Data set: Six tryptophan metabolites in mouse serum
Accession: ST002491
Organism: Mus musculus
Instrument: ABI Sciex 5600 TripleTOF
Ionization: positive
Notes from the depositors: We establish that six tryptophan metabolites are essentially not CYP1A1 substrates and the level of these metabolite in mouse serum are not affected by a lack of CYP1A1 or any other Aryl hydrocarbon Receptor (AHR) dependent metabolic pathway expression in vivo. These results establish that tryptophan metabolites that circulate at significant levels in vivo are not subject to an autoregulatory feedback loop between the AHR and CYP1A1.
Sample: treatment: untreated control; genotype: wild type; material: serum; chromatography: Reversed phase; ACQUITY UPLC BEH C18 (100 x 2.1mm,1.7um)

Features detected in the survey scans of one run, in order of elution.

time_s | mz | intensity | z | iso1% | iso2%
829 | 582.2160 | 3.0e3 | - | - | -
832 | 568.3420 | 3.6e6 | 1 | 31 | 7
832 | 526.2953 | 5.4e5 | 1 | 36 | 7
832 | 590.3247 | 1.7e5 | 1 | 36 | 9
832 | 312.6362 | 1.2e4 | - | - | -
832 | 671.4422 | 1.1e4 | - | - | -
832 | 303.6480 | 9.7e3 | - | - | -
832 | 550.3295 | 7.5e3 | - | - | -
832 | 584.3376 | 5.2e3 | - | - | -
834 | 544.3424 | 1.5e6 | 1 | 31 | 6
834 | 502.2954 | 3.5e5 | 1 | 33 | 6
834 | 566.3240 | 8.5e4 | 1 | 30 | -
834 | 482.3256 | 7.9e4 | 1 | 31 | 5
834 | 524.2777 | 1.7e4 | 1 | 40 | -
834 | 538.4236 | 6.5e3 | - | - | -
834 | 572.3048 | 5.5e3 | 2 | 71 | -
834 | 551.3100 | 3.3e3 | - | - | -
834 | 561.3048 | 3.1e3 | - | - | -
834 | 574.3152 | 2.4e3 | - | - | -
836 | 520.3413 | 4.6e6 | 1 | 35 | 6
836 | 478.2951 | 1.1e5 | 1 | 23 | 4
836 | 518.6943 | 2.5e4 | - | - | -
836 | 560.3038 | 4.2e3 | - | - | -
836 | 536.3386 | 4.2e3 | - | - | -
836 | 546.7972 | 3.5e3 | - | - | -
839 | 542.3247 | 2.0e5 | 1 | 27 | -
839 | 548.3036 | 2.6e4 | 2 | 51 | -
839 | 539.3177 | 1.2e4 | - | - | -
839 | 288.6350 | 1.1e4 | 2 | 34 | -
839 | 623.4423 | 1.0e4 | 1 | 37 | -
839 | 279.6482 | 9.6e3 | - | - | -
839 | 502.3314 | 8.1e3 | - | - | -
839 | 531.3285 | 6.9e3 | - | - | -
839 | 271.6599 | 5.5e3 | 2 | 37 | -
839 | 605.4370 | 4.7e3 | - | - | -
839 | 468.2453 | 4.4e3 | - | - | -
839 | 289.6330 | 3.8e3 | - | - | -
839 | 412.2119 | 3.7e3 | - | - | -
841 | 637.3927 | 3.3e3 | - | - | -
841 | 824.5754 | 2.7e3 | - | - | -
844 | 756.5574 | 1.3e5 | 1 | 54 | -
844 | 528.3108 | 4.3e4 | - | - | -
844 | 778.5417 | 2.1e4 | - | - | -
844 | 804.5579 | 1.8e4 | 1 | 77 | -
844 | 580.3631 | 7.9e3 | - | - | -
844 | 934.5345 | 7.4e3 | - | - | -
844 | 830.5740 | 6.5e3 | - | - | -
844 | 676.4215 | 6.2e3 | 1 | 54 | -
844 | 604.4362 | 4.1e3 | - | - | -
844 | 876.5235 | 3.6e3 | - | - | -
844 | 602.3451 | 3.5e3 | - | - | -
844 | 780.4367 | 3.5e3 | - | - | -
844 | 566.4556 | 3.4e3 | - | - | -
844 | 902.5417 | 2.7e3 | - | - | -
844 | 826.5354 | 2.7e3 | - | - | -
844 | 551.2958 | 2.7e3 | - | - | -
846 | 570.3578 | 2.6e5 | 1 | 40 | 6
846 | 546.3579 | 1.3e5 | 1 | 33 | -
846 | 508.3418 | 1.1e5 | 1 | 28 | -
846 | 530.3232 | 1.7e4 | - | - | -
846 | 594.3763 | 8.6e3 | - | - | -
846 | 678.4733 | 5.4e3 | - | - | -
846 | 822.5710 | 4.0e3 | - | - | -
846 | 624.3941 | 3.2e3 | - | - | -
848 | 496.3417 | 1.5e6 | 1 | 24 | 5
848 | 454.2950 | 1.9e4 | - | - | -
848 | 267.6484 | 8.6e3 | - | - | -
848 | 599.4425 | 8.2e3 | - | - | -
851 | 518.3240 | 1.2e5 | 1 | 27 | -
851 | 606.3801 | 5.4e3 | 1 | 32 | -
853 | 828.5552 | 5.0e3 | - | - | -
853 | 818.5774 | 4.4e3 | - | - | -
853 | 935.5383 | 3.9e3 | - | - | -
853 | 888.5683 | 3.8e3 | - | - | -
853 | 675.4793 | 3.3e3 | - | - | -
853 | 702.5638 | 3.3e3 | - | - | -
853 | 480.3450 | 3.1e3 | - | - | -
853 | 772.5470 | 3.0e3 | - | - | -
853 | 704.4174 | 3.0e3 | - | - | -
853 | 816.5766 | 2.5e3 | - | - | -
855 | 780.5558 | 1.9e4 | 1 | 40 | -
855 | 854.5737 | 1.2e4 | - | - | -
858 | 546.3583 | 1.1e6 | - | - | -
858 | 547.3618 | 6.6e5 | 1 | 9 | -
858 | 568.3408 | 1.1e5 | 1 | 39 | -
858 | 792.5700 | 3.2e3 | - | - | -
860 | 454.2953 | 6.8e4 | - | - | -
860 | 755.4976 | 6.4e3 | - | - | -
860 | 335.1265 | 4.7e3 | - | - | -
860 | 936.5586 | 2.7e3 | - | - | -
863 | 496.3414 | 4.8e6 | 1 | 29 | 6
863 | 991.6765 | 2.2e6 | 1 | 57 | 16
863 | 494.7695 | 3.5e4 | - | - | -
863 | 771.9687 | 1.6e4 | 2 | 71 | -
863 | 478.3315 | 1.5e4 | - | - | -
863 | 276.6348 | 6.8e3 | - | - | -
863 | 528.3317 | 3.5e3 | - | - | -
863 | 770.4669 | 2.9e3 | - | - | -
865 | 518.3241 | 1.7e5 | 1 | 30 | 8
865 | 524.3024 | 2.2e4 | 2 | 45 | -
